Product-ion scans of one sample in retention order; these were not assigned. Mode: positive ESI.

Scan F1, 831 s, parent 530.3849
111.118:5 164.082:35 165.090:100 166.094:20 205.124:11 256.257:5 262.260:5 263.258:5 265.107:26 266.107:7 352.802:6 430.378:38 431.386:9

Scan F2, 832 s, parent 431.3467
135.078:12 137.058:18 149.097:12 151.068:19 161.102:9 163.115:13 165.055:16 165.091:100 166.098:15 167.069:44 177.127:13 179.073:11 191.105:40 192.110:9 205.128:15 207.131:9 429.315:11 431.347:11

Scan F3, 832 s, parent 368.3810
105.066:23 111.115:24 130.160:100 151.150:22 256.266:76 265.145:22 284.308:32 285.297:23 312.329:81 313.325:44 366.378:31

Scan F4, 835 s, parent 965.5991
139.146:69 681.334:100 687.407:97

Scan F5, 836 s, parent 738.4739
306.277:9 439.199:22 493.251:10 495.263:35 496.262:10 511.259:79 512.260:26 513.272:9 535.304:10 549.314:9 551.326:22 567.324:100 568.323:45 607.391:11 623.387:90 624.389:43 679.447:53 680.449:21

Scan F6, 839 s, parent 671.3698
133.106:59 191.066:69 282.274:55 307.220:57 335.232:53 669.500:100

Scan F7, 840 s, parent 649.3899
175.111:14 251.049:9 307.109:18 331.106:28 363.170:43 387.172:66 388.175:17 439.199:12 443.231:12 481.219:25 482.223:13 495.265:29 537.276:100 538.273:44 539.278:11 593.341:66 594.342:19 647.419:16

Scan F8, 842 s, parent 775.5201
123.116:1 184.074:1 185.049:1 187.148:1 239.237:1 243.081:1 261.222:1 313.272:3 314.274:1 335.259:2 401.274:1 497.310:13 498.305:5 519.291:11 520.295:5 525.338:1 773.450:1 775.531:100

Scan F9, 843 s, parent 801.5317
91.040:6 181.050:7 203.058:8 233.167:8 263.233:12 337.269:8 377.143:7 463.314:7 521.307:100 522.314:62 582.923:8

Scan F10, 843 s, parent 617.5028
93.069:11 105.068:13 123.113:11 147.118:15 263.237:14 275.231:11 335.259:19 337.274:47 339.278:22 351.965:18 393.967:22 415.969:17 455.982:36 475.982:22 477.988:38 540.007:100 558.015:33 599.508:33

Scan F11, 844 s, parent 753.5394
109.098:19 121.098:9 123.116:12 147.114:9 163.147:8 191.139:9 203.146:8 239.237:15 243.207:20 261.218:39 313.273:100 314.277:23 319.248:9 335.256:66 336.259:16 573.480:12 647.423:35 648.422:15

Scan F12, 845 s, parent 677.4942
128.031:23 417.270:12 435.279:100 436.277:18 439.200:14 493.258:36 495.267:44 511.258:17 549.308:40 551.328:13 572.465:14 590.478:87 591.481:26 605.374:42 606.366:13 659.485:30 660.498:14 661.438:14

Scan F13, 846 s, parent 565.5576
137.023:1 147.118:1 281.295:18 282.222:2 282.279:100 283.282:22 284.288:2 299.259:2 299.304:24 300.310:4 309.326:14 310.310:96 311.313:17 312.320:3 327.335:13 328.337:2 547.572:1 563.384:1

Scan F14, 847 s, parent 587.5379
123.045:10 271.964:9 313.272:16 373.954:9 413.980:11 433.989:11 475.989:17 532.470:9 558.018:100 559.017:30

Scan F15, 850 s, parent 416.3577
107.048:1 122.071:4 123.080:4 137.059:1 149.095:1 150.067:23 151.075:100 152.079:16 153.080:1 163.073:1 164.081:4 173.096:1 176.084:2 177.090:7 191.106:25 192.107:3 205.121:2 416.363:16

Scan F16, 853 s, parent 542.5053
95.084:6 111.114:7 123.116:8 240.269:17 252.270:73 253.267:14 256.260:18 270.280:100 271.278:11 272.253:9 283.261:7 284.287:9 311.298:21 506.496:7 507.482:7 524.503:63 525.509:23 540.532:11

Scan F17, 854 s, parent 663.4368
251.123:4 307.106:4 363.165:4 383.087:3 383.139:12 439.205:43 440.167:3 440.205:16 441.231:4 495.265:100 496.267:34 497.222:3 497.269:4 551.326:59 552.326:22 553.335:7 607.389:26 608.395:9

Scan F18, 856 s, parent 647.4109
96.056:7 191.061:8 291.076:6 363.170:10 387.178:6 403.206:8 423.170:17 424.162:8 479.231:53 480.244:16 535.221:7 535.298:76 536.302:24 537.272:18 591.357:100 592.364:21 644.531:8 645.521:6

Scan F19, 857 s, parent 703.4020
113.060:5 239.238:5 465.209:5 483.229:15 484.230:9 497.283:7 645.364:22 646.368:16 655.356:7 671.282:5 671.380:100 672.382:39 673.385:11 685.394:13 701.381:7 701.436:31 701.546:5 703.410:26

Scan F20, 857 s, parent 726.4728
495.260:18 496.266:9 535.297:20 551.332:13 552.326:18 553.339:9 591.257:9 591.363:37 592.364:23 599.495:14 647.421:100 648.430:37 649.440:13 661.434:10 663.438:9 685.365:10 685.434:90 686.439:31

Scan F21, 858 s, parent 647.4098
147.112:2 161.133:2 347.137:3 367.102:4 403.201:3 423.172:16 424.177:4 479.184:4 479.232:43 480.235:17 481.236:3 535.230:6 535.297:100 536.298:38 537.307:5 591.359:90 592.359:30 593.362:7

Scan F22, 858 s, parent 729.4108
195.141:15 479.233:7 535.300:22 536.301:8 537.297:7 591.359:29 592.357:20 647.348:7 647.421:100 648.424:66 649.429:27 663.424:7 683.422:41 684.369:7 684.439:11 685.440:38 686.447:35 687.445:12

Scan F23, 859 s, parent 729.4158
121.065:2 195.135:6 479.247:2 535.292:9 591.358:8 592.359:5 647.421:28 648.420:23 649.420:5 683.418:13 684.419:6 685.438:19 686.385:4 686.434:11 687.446:3 727.430:2 727.489:3 729.424:100

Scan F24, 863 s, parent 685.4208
95.043:3 123.044:3 149.129:3 164.079:3 221.114:3 237.105:4 244.150:3 245.164:11 261.221:4 277.094:3 427.338:3 571.479:5 669.495:11 683.532:7 685.430:100

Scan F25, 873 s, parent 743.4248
123.041:45 125.087:24 148.997:79 163.146:23 197.075:23 279.113:25 309.172:30 410.974:24 497.270:23 597.520:23 619.470:33 683.408:30 684.427:26 701.421:23 702.409:100 703.394:27 741.469:44 741.635:28

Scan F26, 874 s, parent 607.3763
123.039:8 135.054:7 237.116:5 327.087:6 328.070:6 383.138:14 439.201:53 440.207:14 495.264:100 496.234:9 496.280:18 551.329:17 552.332:16 605.517:10 607.383:11

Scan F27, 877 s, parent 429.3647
137.095:10 149.096:12 159.120:3 163.113:12 164.081:13 165.091:100 166.095:12 173.097:3 175.111:4 177.092:20 179.104:3 187.108:3 191.106:14 201.125:4 203.107:6 205.123:18 206.127:3 219.136:9

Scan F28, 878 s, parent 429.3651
136.087:4 137.095:4 149.096:9 163.111:10 164.081:15 165.090:100 166.093:14 175.110:4 177.090:16 177.125:3 189.129:3 191.106:14 201.125:3 203.107:3 205.122:16 219.137:6 233.154:3 275.200:3

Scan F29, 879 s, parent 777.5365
109.104:22 241.084:28 337.158:29 337.269:22 497.312:74 498.314:32 499.311:25 521.305:100 522.317:29

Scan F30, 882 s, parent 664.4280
95.082:7 120.044:14 123.115:7 138.052:7 213.167:7 331.267:14 383.138:16 384.139:7 405.352:13 439.204:31 440.211:13 495.267:100 496.273:44 497.267:10 551.328:60 552.333:27 553.327:9 607.383:14

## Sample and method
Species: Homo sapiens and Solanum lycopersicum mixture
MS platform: maXis
Run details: serum percent: 20; extract: 70/30 methanol/water, SPE Oasis HLB; material: mixture of human serum (NIST SRM 1950), human fecal extracts and tomato seedling extract
Title: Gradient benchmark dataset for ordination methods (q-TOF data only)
